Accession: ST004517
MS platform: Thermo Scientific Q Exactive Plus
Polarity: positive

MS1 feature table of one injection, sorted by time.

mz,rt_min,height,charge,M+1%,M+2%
534.3448,12.35,7.5e5,-,-,-
626.9895,12.35,7.3e5,3,97,-
612.3147,12.35,6.8e5,-,-,-
193.0492,12.35,5.5e5,-,-,-
799.3888,12.37,1.8e6,2,68,-
821.4021,12.37,1.3e6,2,71,-
755.3631,12.38,2.7e6,2,68,-
777.3759,12.38,2.4e6,2,64,-
850.4044,12.38,6.4e5,2,66,-
724.8370,12.38,5.9e5,2,64,-
667.3108,12.39,3.4e6,2,74,-
711.3366,12.39,3.2e6,2,83,-
612.1700,12.39,2.8e6,1,22,-
689.3241,12.39,2.7e6,2,100,-
733.3499,12.39,2.4e6,2,97,-
577.1336,12.39,1.3e6,-,-,-
784.3661,12.39,1.1e6,2,65,-
740.3391,12.39,1.0e6,2,86,-
762.3540,12.39,8.6e5,2,105,-
806.3782,12.39,8.1e5,2,117,-
416.2790,12.39,7.9e5,-,-,-
149.0231,12.39,7.5e5,-,-,-
214.2526,12.39,7.2e5,-,-,-
694.3107,12.39,5.8e5,-,-,-
828.3904,12.39,5.5e5,2,81,-
703.3243,12.39,4.6e5,-,-,-
468.2473,12.41,3.2e6,1,29,-
180.1016,12.41,3.0e6,-,-,-
645.2980,12.41,2.8e6,2,69,-
291.1698,12.41,2.5e6,1,20,-
623.2844,12.41,1.9e6,2,70,-
251.1274,12.41,1.5e6,-,-,-
696.3134,12.41,1.1e6,2,81,-
647.2509,12.41,9.0e5,1,39,24
636.7839,12.41,8.8e5,2,66,-
382.2428,12.41,8.3e5,-,-,-
97.4245,12.41,8.0e5,-,-,-
324.1294,12.41,7.6e5,2,37,-
148.3310,12.41,6.9e5,-,-,-
614.7718,12.41,6.8e5,-,-,-
718.3275,12.41,6.4e5,2,108,-
344.6429,12.41,6.3e5,-,-,-
650.7891,12.41,6.1e5,-,-,-
120.0805,12.41,6.1e5,-,-,-
234.6278,12.41,6.1e5,-,-,-
166.0859,12.41,5.6e5,-,-,-
177.0544,12.41,5.2e5,-,-,-
612.3754,12.41,5.1e5,-,-,-
672.7999,12.41,5.0e5,-,-,-
126.0911,12.41,4.5e5,-,-,-
674.2994,12.42,8.9e5,2,53,-
1052.4298,12.42,8.0e5,-,-,-
1140.4809,12.42,6.5e5,-,-,-
652.2884,12.42,6.0e5,-,-,-
370.2947,12.42,5.3e5,-,-,-
656.1962,12.43,1.7e6,1,38,-
639.1693,12.43,1.7e6,-,-,-
876.3264,12.43,1.6e6,1,55,-
788.2740,12.43,1.4e6,-,-,-
964.3792,12.43,1.4e6,-,-,-
920.3519,12.43,1.3e6,1,58,-
1008.4052,12.43,1.3e6,-,-,-
601.2711,12.43,9.1e5,2,91,-
557.2460,12.43,8.3e5,2,49,-
410.2380,12.43,7.9e5,-,-,-
744.2477,12.43,7.2e5,-,-,-
630.2749,12.43,5.6e5,-,-,-
832.3009,12.45,1.5e6,-,-,-
258.2790,12.45,6.5e5,-,-,-
535.2325,12.45,5.5e5,-,-,-
298.2739,12.46,8.4e5,-,-,-
432.3102,12.46,4.6e5,-,-,-
453.3569,12.47,1.2e6,-,-,-
272.2946,12.47,9.7e5,-,-,-
357.3110,12.47,8.5e5,-,-,-
343.2630,12.49,7.1e5,-,-,-
313.2371,12.49,6.9e5,-,-,-
341.2586,12.49,6.8e5,-,-,-
272.2582,12.49,6.8e5,-,-,-
295.2267,12.49,5.3e5,-,-,-
277.2161,12.49,4.7e5,-,-,-
484.3473,12.50,2.1e6,1,22,-
437.1929,12.50,1.8e6,1,24,-
373.2734,12.50,1.4e6,1,26,-
412.3053,12.50,7.3e5,-,-,-
467.3209,12.50,6.2e5,-,-,-
389.2683,12.50,5.9e5,-,-,-
281.1382,12.50,4.8e5,-,-,-
392.2782,12.51,1.9e6,1,24,-
315.2528,12.51,8.5e5,-,-,-
396.2588,12.52,2.3e6,1,21,-
556.4049,12.52,8.5e5,1,33,-
330.2458,12.52,6.3e5,-,-,-
286.1436,12.52,5.6e5,-,-,-
327.0079,12.55,2.3e6,1,11,101
331.0019,12.55,7.0e5,-,-,-
585.2700,12.55,6.1e5,-,-,-
346.3314,12.56,4.0e6,1,22,-
286.3103,12.56,2.6e6,1,19,-
401.3377,12.56,1.2e6,1,22,-
